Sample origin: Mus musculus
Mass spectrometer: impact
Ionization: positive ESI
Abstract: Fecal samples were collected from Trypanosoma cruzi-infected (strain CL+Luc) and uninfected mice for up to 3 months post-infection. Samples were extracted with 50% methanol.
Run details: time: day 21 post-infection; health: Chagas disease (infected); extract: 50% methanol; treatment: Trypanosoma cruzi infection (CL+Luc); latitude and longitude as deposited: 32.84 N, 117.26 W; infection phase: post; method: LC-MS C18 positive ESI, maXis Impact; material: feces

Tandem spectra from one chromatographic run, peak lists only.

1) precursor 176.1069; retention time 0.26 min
m=70.0714 h=999, m=71.0741 h=44, m=86.0654 h=48, m=96.0508 h=21, m=98.0645 h=22, m=113.0756 h=408, m=114.0589 h=49, m=114.0800 h=22, m=116.0746 h=96, m=130.1006 h=95
m=159.0815 h=126

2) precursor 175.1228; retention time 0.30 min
m=68.0563 h=49, m=70.0714 h=999, m=71.0757 h=69, m=84.0859 h=54, m=84.9648 h=109, m=98.0648 h=63, m=100.0298 h=58, m=101.0094 h=42, m=112.0916 h=43, m=113.0754 h=179
m=116.0751 h=104, m=119.0235 h=62, m=130.1022 h=206, m=131.0070 h=40, m=131.0249 h=64, m=133.0384 h=55, m=142.0391 h=45, m=158.0860 h=49, m=159.0836 h=73

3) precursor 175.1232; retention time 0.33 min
m=68.0546 h=34, m=70.0712 h=999, m=71.0564 h=35, m=84.9663 h=95, m=98.0655 h=57, m=98.9808 h=38, m=101.0161 h=49, m=102.0256 h=41, m=102.9742 h=36, m=113.0765 h=230
m=114.0592 h=65, m=116.0752 h=148, m=130.1017 h=181, m=131.0067 h=70, m=158.0939 h=34, m=159.0835 h=50, m=161.0358 h=52, m=175.1232 h=83

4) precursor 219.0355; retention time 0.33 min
m=72.0882 h=79, m=84.9651 h=133, m=98.9824 h=116, m=101.0136 h=654, m=102.0172 h=82, m=103.0117 h=73, m=113.0118 h=166, m=116.0750 h=134, m=119.0238 h=806, m=120.0245 h=126
m=121.0216 h=97, m=129.0083 h=701, m=131.0070 h=149, m=131.0237 h=357, m=137.0346 h=251, m=143.0249 h=401, m=144.0275 h=79, m=147.0184 h=999, m=148.0214 h=108, m=149.0167 h=168
m=149.0329 h=153, m=153.0170 h=90, m=155.0220 h=106, m=159.0185 h=105, m=161.0344 h=320, m=162.0423 h=85, m=162.9986 h=175, m=164.9949 h=82, m=165.0298 h=83, m=171.0295 h=87
m=173.0342 h=129, m=177.0271 h=87, m=189.0397 h=190, m=190.9931 h=101, m=191.0296 h=77, m=219.0358 h=69

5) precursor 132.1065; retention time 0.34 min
m=69.0756 h=275, m=70.0716 h=97, m=84.0864 h=417, m=86.1021 h=999, m=87.1054 h=83, m=119.0332 h=48

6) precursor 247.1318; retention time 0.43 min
m=70.0706 h=168, m=72.0859 h=219, m=84.0501 h=485, m=84.0862 h=140, m=85.0319 h=50, m=85.0540 h=57, m=86.1015 h=999, m=101.0097 h=43, m=102.0625 h=56, m=114.0706 h=78
m=116.0757 h=936, m=118.0905 h=190, m=119.0236 h=103, m=128.0714 h=48, m=129.0077 h=145, m=130.0558 h=75, m=131.0219 h=110, m=132.1065 h=289, m=136.0811 h=54, m=137.0500 h=54
m=138.0950 h=46, m=143.0242 h=156, m=147.0181 h=231, m=148.0624 h=76, m=156.9870 h=58, m=159.0291 h=44, m=161.0352 h=125, m=177.0310 h=159, m=181.1033 h=54, m=189.0323 h=63
m=195.0416 h=211, m=197.0710 h=53, m=213.0521 h=96, m=228.1214 h=63

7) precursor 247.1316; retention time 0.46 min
m=70.0701 h=140, m=72.0873 h=222, m=84.0495 h=462, m=84.0858 h=104, m=86.1022 h=999, m=87.1021 h=50, m=91.0574 h=55, m=98.9816 h=59, m=101.0134 h=52, m=102.0597 h=74
m=113.0415 h=86, m=114.0696 h=74, m=116.0753 h=634, m=117.0800 h=95, m=118.0915 h=196, m=119.0227 h=171, m=124.0813 h=60, m=129.0063 h=74, m=130.0550 h=60, m=132.1056 h=340
m=143.0240 h=88, m=147.0176 h=185, m=147.1187 h=64, m=148.0670 h=96, m=152.0153 h=65, m=177.0281 h=132, m=181.0991 h=70, m=195.0392 h=130, m=213.0503 h=93, m=219.0932 h=47
m=227.1071 h=48

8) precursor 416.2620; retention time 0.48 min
m=86.1018 h=100, m=130.0908 h=28, m=132.1065 h=94, m=136.0794 h=31, m=153.0450 h=30, m=172.0869 h=87, m=188.0636 h=24, m=190.0964 h=56, m=191.0811 h=28, m=207.1225 h=37
m=208.1078 h=45, m=224.0823 h=56, m=239.1644 h=39, m=240.1501 h=31, m=257.1743 h=58, m=258.1604 h=45, m=267.1577 h=22, m=268.1449 h=28, m=275.1848 h=168, m=276.1861 h=33
m=277.1870 h=32, m=285.1695 h=297, m=286.1681 h=92, m=287.1597 h=49, m=301.1474 h=26, m=303.1788 h=999, m=304.1804 h=280, m=305.1321 h=25, m=305.1790 h=141, m=306.1764 h=22
m=319.1558 h=94, m=320.1587 h=33, m=321.1887 h=248, m=322.1901 h=75, m=323.1854 h=33, m=337.1654 h=36

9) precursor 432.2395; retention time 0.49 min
m=86.1023 h=137, m=130.0912 h=54, m=132.1076 h=103, m=136.0802 h=65, m=137.0487 h=133, m=142.0568 h=43, m=147.1185 h=102, m=160.0685 h=81, m=165.0611 h=43, m=170.0531 h=85
m=188.0633 h=118, m=189.0468 h=95, m=204.0225 h=42, m=206.0748 h=249, m=207.0571 h=89, m=214.0965 h=40, m=224.0838 h=638, m=232.1062 h=178, m=242.0958 h=61, m=255.1227 h=69
m=257.1219 h=44, m=259.1048 h=51, m=273.1319 h=172, m=274.1291 h=69, m=284.1217 h=55, m=300.1226 h=39, m=300.1822 h=103, m=301.1331 h=294, m=302.1342 h=137, m=302.1754 h=42
m=303.1264 h=131, m=303.1784 h=45, m=319.1566 h=999, m=320.1581 h=146, m=337.1670 h=449, m=338.1711 h=65

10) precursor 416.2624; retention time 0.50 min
m=86.1015 h=138, m=130.0896 h=26, m=132.1069 h=101, m=162.0991 h=23, m=165.0580 h=26, m=172.0860 h=134, m=173.0870 h=23, m=177.0114 h=24, m=190.0980 h=55, m=191.0798 h=29
m=206.0744 h=32, m=207.1231 h=36, m=208.1051 h=43, m=224.0851 h=66, m=239.1658 h=48, m=257.1742 h=56, m=258.1593 h=45, m=267.1554 h=23, m=273.1685 h=26, m=275.1841 h=226
m=276.1871 h=66, m=277.1816 h=28, m=285.1284 h=23, m=285.1685 h=330, m=286.1663 h=105, m=287.1675 h=37, m=303.1794 h=999, m=304.1806 h=255, m=305.1385 h=42, m=305.1779 h=153
m=319.1555 h=79, m=320.1617 h=29, m=321.1896 h=263, m=322.1906 h=80, m=323.1900 h=31, m=337.1668 h=55

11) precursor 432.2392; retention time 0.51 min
m=84.0863 h=67, m=86.1004 h=125, m=130.0905 h=44, m=132.1068 h=125, m=136.0801 h=55, m=137.0522 h=87, m=142.0573 h=49, m=147.1176 h=91, m=160.0687 h=47, m=170.0528 h=58
m=171.0381 h=57, m=178.0812 h=58, m=187.0749 h=49, m=188.0637 h=148, m=189.0469 h=74, m=198.0560 h=40, m=206.0740 h=184, m=207.0585 h=97, m=214.0997 h=53, m=224.0852 h=517
m=225.0867 h=42, m=232.1060 h=81, m=242.0892 h=59, m=248.0809 h=39, m=255.1239 h=61, m=273.1322 h=208, m=275.1314 h=40, m=300.1780 h=45, m=301.1303 h=254, m=302.1297 h=164
m=303.1255 h=142, m=319.1558 h=999, m=320.1576 h=191, m=321.1329 h=61, m=337.1677 h=548, m=338.1713 h=83

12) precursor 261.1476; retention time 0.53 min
m=70.0726 h=30, m=84.0496 h=44, m=84.0868 h=122, m=86.1019 h=999, m=87.1045 h=34, m=114.0584 h=21, m=130.0546 h=59, m=130.0906 h=26, m=132.1065 h=979, m=133.1107 h=20
m=147.0174 h=35, m=161.0348 h=24, m=168.1055 h=22, m=170.0462 h=24, m=229.0456 h=53, m=230.0477 h=23, m=246.0874 h=20, m=254.0585 h=22

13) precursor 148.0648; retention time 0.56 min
m=61.0176 h=36, m=67.0601 h=77, m=70.0678 h=26, m=74.0302 h=29, m=84.0500 h=999, m=84.0862 h=883, m=85.0329 h=72, m=85.0539 h=58, m=85.0910 h=74, m=86.9975 h=39
m=100.1175 h=165, m=102.0592 h=80, m=105.0086 h=63, m=119.0358 h=32, m=123.0165 h=32, m=128.0250 h=35

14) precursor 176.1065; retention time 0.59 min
m=70.0715 h=999, m=84.0855 h=85, m=84.9650 h=79, m=87.0496 h=52, m=110.0767 h=109, m=113.0767 h=406, m=116.0756 h=128, m=159.0765 h=95

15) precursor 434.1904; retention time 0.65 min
m=72.0862 h=90, m=84.0874 h=84, m=86.1021 h=95, m=112.1165 h=53, m=127.0909 h=226, m=129.1058 h=69, m=130.0919 h=180, m=131.0945 h=46, m=137.0503 h=231, m=143.1211 h=74
m=147.1171 h=128, m=151.0893 h=55, m=153.0472 h=54, m=159.0628 h=76, m=169.1005 h=316, m=187.1097 h=64, m=187.1499 h=98, m=199.1121 h=48, m=201.0736 h=231, m=201.1251 h=73
m=240.1729 h=55, m=243.1115 h=54, m=246.0386 h=63, m=257.2014 h=69, m=272.1472 h=126, m=289.1731 h=67, m=305.1253 h=49, m=306.1221 h=66, m=311.0772 h=49, m=323.1567 h=238
m=347.1533 h=57, m=392.1767 h=106, m=393.1894 h=62, m=416.1722 h=67, m=417.1700 h=53, m=434.1890 h=999

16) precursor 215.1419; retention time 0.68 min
m=70.0709 h=361, m=72.0855 h=367, m=84.0876 h=132, m=84.9649 h=212, m=85.0328 h=87, m=86.0995 h=57, m=98.9778 h=55, m=110.0741 h=109, m=116.0750 h=999, m=125.0754 h=355
m=130.0904 h=119, m=152.0772 h=51, m=158.9974 h=55, m=162.0555 h=52, m=169.0654 h=85

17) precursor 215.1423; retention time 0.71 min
m=70.0708 h=423, m=72.0870 h=423, m=84.0872 h=115, m=84.9646 h=206, m=86.1018 h=48, m=102.9759 h=51, m=110.0768 h=74, m=116.0749 h=999, m=117.0800 h=66, m=125.0751 h=354
m=129.1094 h=49, m=130.0898 h=72, m=150.0633 h=44, m=153.0708 h=58, m=158.9337 h=57, m=168.0565 h=80, m=168.9728 h=43, m=169.0614 h=42, m=174.9883 h=44

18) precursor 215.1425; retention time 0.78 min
m=70.0711 h=382, m=72.0862 h=404, m=84.0857 h=53, m=84.9657 h=75, m=86.1004 h=26, m=110.0761 h=25, m=116.0754 h=999, m=117.0792 h=46, m=123.0590 h=22, m=125.0754 h=101
m=130.0889 h=21, m=169.0468 h=30, m=169.0647 h=33

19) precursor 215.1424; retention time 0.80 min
m=70.0713 h=399, m=72.0864 h=433, m=84.0866 h=45, m=84.9638 h=85, m=86.0999 h=23, m=97.0828 h=20, m=102.9762 h=25, m=116.0750 h=999, m=117.0787 h=42, m=125.0765 h=62
m=130.0900 h=31

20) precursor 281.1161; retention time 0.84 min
m=70.0710 h=23, m=74.0694 h=23, m=84.0506 h=36, m=84.0858 h=55, m=91.0582 h=20, m=102.0591 h=23, m=103.0601 h=63, m=104.0560 h=34, m=107.0561 h=24, m=110.0751 h=31
m=119.0542 h=38, m=120.0850 h=999, m=121.0881 h=76, m=123.0497 h=25, m=123.0965 h=53, m=130.0559 h=22, m=133.0363 h=37, m=134.1013 h=26, m=136.0793 h=117, m=151.1274 h=140
m=152.0624 h=27, m=153.0449 h=31, m=158.0655 h=32, m=165.0597 h=60, m=166.0777 h=42, m=174.0571 h=24, m=182.0842 h=39, m=219.1888 h=46, m=235.1841 h=253, m=236.1873 h=49
m=263.9090 h=29

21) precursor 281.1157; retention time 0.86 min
m=70.0727 h=29, m=84.0862 h=21, m=86.1015 h=28, m=103.0585 h=78, m=110.0746 h=23, m=120.0854 h=999, m=121.0886 h=106, m=130.0902 h=31, m=136.0602 h=21, m=136.0800 h=54
m=147.0452 h=21, m=147.1172 h=27, m=149.0610 h=21, m=151.1269 h=201, m=152.1321 h=26, m=153.0460 h=30, m=157.0757 h=21, m=158.0613 h=29, m=165.0580 h=33, m=166.0760 h=31
m=177.1418 h=30, m=182.0815 h=36, m=219.1912 h=43, m=235.1833 h=329, m=236.1881 h=98

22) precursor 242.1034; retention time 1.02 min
m=70.0705 h=65, m=84.0871 h=124, m=84.9660 h=67, m=86.1028 h=65, m=109.0449 h=72, m=110.0277 h=72, m=110.0731 h=67, m=117.0607 h=72, m=120.0858 h=118, m=127.0543 h=999
m=128.0587 h=78, m=130.0918 h=60, m=134.0636 h=54, m=142.9972 h=63, m=146.0632 h=66, m=147.1146 h=50, m=152.9594 h=77, m=162.0618 h=65, m=170.9711 h=69, m=178.0915 h=58
m=207.0185 h=56, m=238.0396 h=54

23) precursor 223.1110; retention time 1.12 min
m=84.0854 h=57, m=84.9668 h=62, m=103.0575 h=170, m=107.0537 h=106, m=108.0702 h=57, m=116.0498 h=68, m=120.0858 h=999, m=121.0855 h=102, m=123.0482 h=69, m=128.0524 h=63
m=130.0694 h=56, m=132.0487 h=52, m=132.0839 h=64, m=134.0635 h=47, m=138.9667 h=64, m=144.0830 h=55, m=146.0631 h=193, m=158.9709 h=47, m=162.0584 h=174, m=174.9881 h=128
m=176.9875 h=58, m=178.0751 h=49, m=184.9732 h=154, m=185.0861 h=45, m=194.9923 h=45, m=204.0014 h=50

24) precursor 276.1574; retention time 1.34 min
m=86.1024 h=101, m=91.0569 h=64, m=110.0760 h=43, m=116.0750 h=46, m=117.0718 h=27, m=129.1069 h=35, m=132.1036 h=50, m=136.0799 h=122, m=143.1206 h=51, m=148.1174 h=30
m=164.0143 h=24, m=169.9355 h=28, m=198.9330 h=92, m=213.9268 h=38, m=216.9448 h=170, m=230.9364 h=27, m=234.9542 h=999, m=235.9597 h=59, m=236.9516 h=77, m=248.9445 h=26
m=252.9654 h=232, m=253.9649 h=25, m=266.9536 h=28

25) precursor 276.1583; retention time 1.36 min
m=84.9643 h=26, m=86.1028 h=93, m=91.0601 h=46, m=116.0747 h=128, m=117.0715 h=33, m=119.0595 h=26, m=129.1058 h=32, m=131.0046 h=32, m=132.1038 h=48, m=136.0801 h=279
m=143.1219 h=39, m=146.0218 h=23, m=152.9545 h=31, m=158.9337 h=24, m=174.9902 h=26, m=189.1271 h=26, m=198.9355 h=85, m=213.9243 h=39, m=216.9451 h=207, m=217.9436 h=26
m=228.0622 h=26, m=230.9361 h=34, m=234.9546 h=999, m=235.9514 h=62, m=236.9508 h=72, m=248.9427 h=32, m=252.9653 h=233, m=254.9622 h=23, m=270.9232 h=25

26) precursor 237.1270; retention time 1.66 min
m=84.0866 h=74, m=86.1024 h=53, m=107.0528 h=66, m=120.0855 h=292, m=130.0905 h=108, m=144.0878 h=51, m=167.9208 h=82, m=168.9794 h=63, m=169.9378 h=101, m=170.0684 h=58
m=183.9167 h=78, m=184.9741 h=54, m=186.9376 h=70, m=198.9350 h=239, m=200.9321 h=62, m=201.9268 h=75, m=203.9414 h=121, m=213.9288 h=75, m=216.9457 h=232, m=218.9404 h=60
m=234.9547 h=999

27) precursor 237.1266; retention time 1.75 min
m=84.0856 h=85, m=120.0846 h=235, m=130.0892 h=68, m=132.0847 h=92, m=141.1080 h=72, m=147.1212 h=60, m=166.0918 h=47, m=167.9203 h=55, m=180.9189 h=45, m=183.9101 h=49
m=185.9311 h=52, m=198.9335 h=170, m=200.9317 h=47, m=203.9433 h=50, m=216.9444 h=243, m=234.9545 h=999

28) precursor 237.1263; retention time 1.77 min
m=70.0716 h=81, m=84.0853 h=71, m=110.0752 h=87, m=120.0853 h=192, m=130.0722 h=44, m=130.0906 h=65, m=132.0873 h=69, m=168.9284 h=45, m=169.9365 h=61, m=174.9896 h=69
m=183.9124 h=70, m=198.9342 h=152, m=199.9325 h=45, m=201.9256 h=41, m=203.9385 h=77, m=213.9267 h=73, m=216.9449 h=280, m=234.9552 h=999

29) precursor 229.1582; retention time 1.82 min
m=69.0750 h=85, m=70.0709 h=211, m=72.0864 h=320, m=84.0519 h=43, m=84.0856 h=48, m=86.1017 h=765, m=110.0762 h=60, m=116.0751 h=999, m=132.1068 h=51, m=147.1173 h=53
m=154.9445 h=36, m=174.9891 h=46, m=175.9891 h=64, m=191.9463 h=38, m=200.9502 h=65

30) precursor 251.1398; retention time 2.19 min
m=84.0857 h=42, m=84.9657 h=31, m=110.0756 h=53, m=130.0909 h=31, m=138.0556 h=30, m=146.0641 h=27, m=174.9894 h=46, m=198.9345 h=172, m=200.9513 h=45, m=216.9445 h=239
m=230.9371 h=39, m=234.9547 h=999, m=235.9548 h=27

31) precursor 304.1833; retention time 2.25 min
m=69.0743 h=57, m=72.0869 h=49, m=73.0713 h=52, m=74.0652 h=96, m=84.0865 h=149, m=85.0340 h=423, m=86.1015 h=105, m=97.0694 h=109, m=100.0811 h=999, m=101.0804 h=63
m=102.0966 h=149, m=110.0699 h=59, m=112.1172 h=49, m=115.0785 h=55, m=120.0849 h=84, m=125.0640 h=445, m=132.1064 h=208, m=137.1125 h=94, m=141.1427 h=56, m=143.0757 h=199
m=144.1070 h=122, m=145.1014 h=288, m=146.0859 h=293, m=156.0841 h=51, m=161.0871 h=57, m=203.1431 h=77, m=221.1685 h=101, m=227.0925 h=73, m=245.1073 h=127, m=259.1649 h=54
m=263.9067 h=246, m=264.2092 h=55, m=281.9192 h=49

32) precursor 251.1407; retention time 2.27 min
m=84.0858 h=34, m=86.1026 h=57, m=93.0493 h=30, m=102.0602 h=26, m=107.0536 h=29, m=110.0784 h=98, m=120.0827 h=26, m=129.1081 h=53, m=137.0657 h=26, m=174.9893 h=29
m=175.1246 h=31, m=178.1391 h=29, m=198.9334 h=120, m=200.9517 h=30, m=203.9514 h=37, m=205.1416 h=51, m=216.9463 h=184, m=234.9555 h=999, m=235.9535 h=47, m=236.9544 h=40

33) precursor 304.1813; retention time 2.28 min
m=74.0652 h=116, m=85.0338 h=832, m=86.1019 h=366, m=97.0689 h=169, m=100.0807 h=999, m=101.0788 h=74, m=102.0961 h=124, m=110.0738 h=117, m=115.0796 h=202, m=120.0859 h=119
m=125.0637 h=720, m=127.0913 h=73, m=128.0756 h=93, m=129.1072 h=97, m=130.0905 h=128, m=132.1069 h=322, m=136.0809 h=95, m=137.1122 h=218, m=143.0740 h=259, m=144.0761 h=76
m=144.1047 h=185, m=145.1014 h=636, m=146.0854 h=318, m=156.0811 h=84, m=158.1229 h=119, m=203.1434 h=89, m=209.0820 h=69, m=217.1383 h=88, m=227.0962 h=140, m=239.0266 h=65
m=242.0160 h=71, m=245.1020 h=97, m=245.1308 h=237, m=263.9075 h=366, m=281.9155 h=67, m=304.1788 h=456

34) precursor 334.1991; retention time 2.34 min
m=74.0655 h=136, m=84.0493 h=118, m=84.0852 h=42, m=86.1012 h=155, m=101.0778 h=44, m=102.0593 h=205, m=107.0524 h=141, m=110.0749 h=115, m=112.0804 h=142, m=112.1151 h=53
m=120.0695 h=46, m=127.0914 h=72, m=129.1061 h=64, m=130.0903 h=999, m=131.0947 h=52, m=132.1042 h=250, m=136.0820 h=79, m=140.0760 h=42, m=142.0899 h=45, m=155.0853 h=181
m=157.0988 h=180, m=158.1274 h=49, m=159.0900 h=52, m=162.0623 h=56, m=165.0701 h=44, m=173.0965 h=166, m=175.1105 h=257, m=185.0955 h=44, m=185.1662 h=46, m=197.1308 h=86
m=203.1123 h=43, m=232.1107 h=125, m=233.1525 h=139, m=272.1634 h=85, m=294.9238 h=66, m=312.9350 h=65

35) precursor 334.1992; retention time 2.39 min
m=70.0703 h=120, m=72.0838 h=51, m=74.0651 h=125, m=84.0490 h=108, m=86.1013 h=263, m=102.0599 h=250, m=107.0551 h=113, m=110.0753 h=105, m=112.0792 h=58, m=129.1079 h=47
m=130.0907 h=999, m=131.0913 h=83, m=132.1060 h=218, m=136.0808 h=100, m=137.0783 h=72, m=147.1150 h=49, m=155.0860 h=74, m=157.1018 h=166, m=159.0907 h=56, m=169.1360 h=59
m=170.0614 h=46, m=173.0971 h=121, m=175.1125 h=266, m=185.0936 h=40, m=187.1465 h=73, m=191.0844 h=42, m=197.1328 h=137, m=203.1050 h=89, m=215.1450 h=53, m=232.1127 h=107
m=233.1304 h=48, m=233.1507 h=113, m=243.1385 h=50, m=272.1640 h=106, m=291.0132 h=94, m=294.9186 h=68

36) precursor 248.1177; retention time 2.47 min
m=84.0856 h=54, m=91.0603 h=23, m=96.0737 h=41, m=107.0517 h=43, m=109.0726 h=20, m=110.0757 h=40, m=120.0840 h=22, m=129.0738 h=21, m=130.0704 h=19, m=137.0660 h=31
m=151.0487 h=28, m=156.0837 h=79, m=161.0860 h=17, m=166.0759 h=39, m=174.0774 h=18, m=182.0685 h=62, m=187.0885 h=28, m=188.0628 h=18, m=188.0969 h=21, m=189.0663 h=26
m=189.1051 h=82, m=202.0757 h=390, m=203.0819 h=103, m=214.0755 h=168, m=215.0836 h=747, m=216.0914 h=123, m=217.0640 h=18, m=217.0996 h=576, m=218.1065 h=159, m=230.1073 h=846
m=231.1081 h=77, m=248.1178 h=999

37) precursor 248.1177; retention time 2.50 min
m=70.0710 h=27, m=84.0878 h=28, m=86.1004 h=20, m=94.0447 h=22, m=96.0723 h=38, m=107.0541 h=38, m=109.0746 h=21, m=110.0772 h=52, m=120.0850 h=64, m=129.0708 h=23
m=130.0694 h=21, m=136.0662 h=19, m=137.0649 h=29, m=146.0670 h=50, m=155.0699 h=23, m=156.0849 h=72, m=160.0770 h=21, m=178.1382 h=22, m=182.0664 h=73, m=183.0742 h=20
m=186.0759 h=21, m=187.0883 h=39, m=188.0624 h=29, m=189.1044 h=120, m=202.0757 h=513, m=203.0832 h=141, m=204.0891 h=23, m=214.0752 h=227, m=215.0834 h=886, m=216.0905 h=161
m=217.0992 h=587, m=218.1055 h=128, m=230.1069 h=886, m=231.1089 h=133, m=232.1185 h=21, m=248.1175 h=999

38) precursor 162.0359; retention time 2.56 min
m=79.0596 h=57, m=89.0436 h=408, m=90.0443 h=45, m=91.0586 h=52, m=104.0537 h=49, m=105.0502 h=50, m=106.0685 h=40, m=107.0549 h=107, m=115.0481 h=79, m=116.0539 h=999
m=117.0368 h=36, m=117.0603 h=78, m=128.0318 h=33, m=133.0565 h=105, m=134.0649 h=259, m=135.0542 h=33, m=137.0307 h=42, m=143.0399 h=115, m=144.0488 h=594, m=145.0556 h=67
m=146.0633 h=64

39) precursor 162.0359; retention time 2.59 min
m=77.0442 h=38, m=79.0571 h=21, m=89.0440 h=344, m=91.0588 h=29, m=95.0547 h=36, m=105.0487 h=31, m=106.0699 h=76, m=107.0537 h=93, m=115.0467 h=21, m=116.0541 h=999
m=117.0591 h=75, m=119.0244 h=34, m=133.0563 h=116, m=134.0638 h=314, m=143.0416 h=46, m=144.0494 h=612, m=145.0545 h=101, m=146.0643 h=64

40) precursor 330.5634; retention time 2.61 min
m=134.0646 h=40, m=144.0492 h=43, m=162.0590 h=999, m=163.0623 h=102, m=164.0722 h=21, m=192.0366 h=28, m=202.0209 h=68, m=208.0639 h=171, m=210.0472 h=59, m=218.0158 h=31
m=220.0316 h=106, m=228.0576 h=49, m=236.0276 h=52, m=238.0415 h=137, m=246.0104 h=81, m=254.0366 h=89, m=256.0520 h=132, m=264.0212 h=186, m=265.0255 h=21, m=282.0316 h=440
m=283.0342 h=39, m=300.0420 h=83
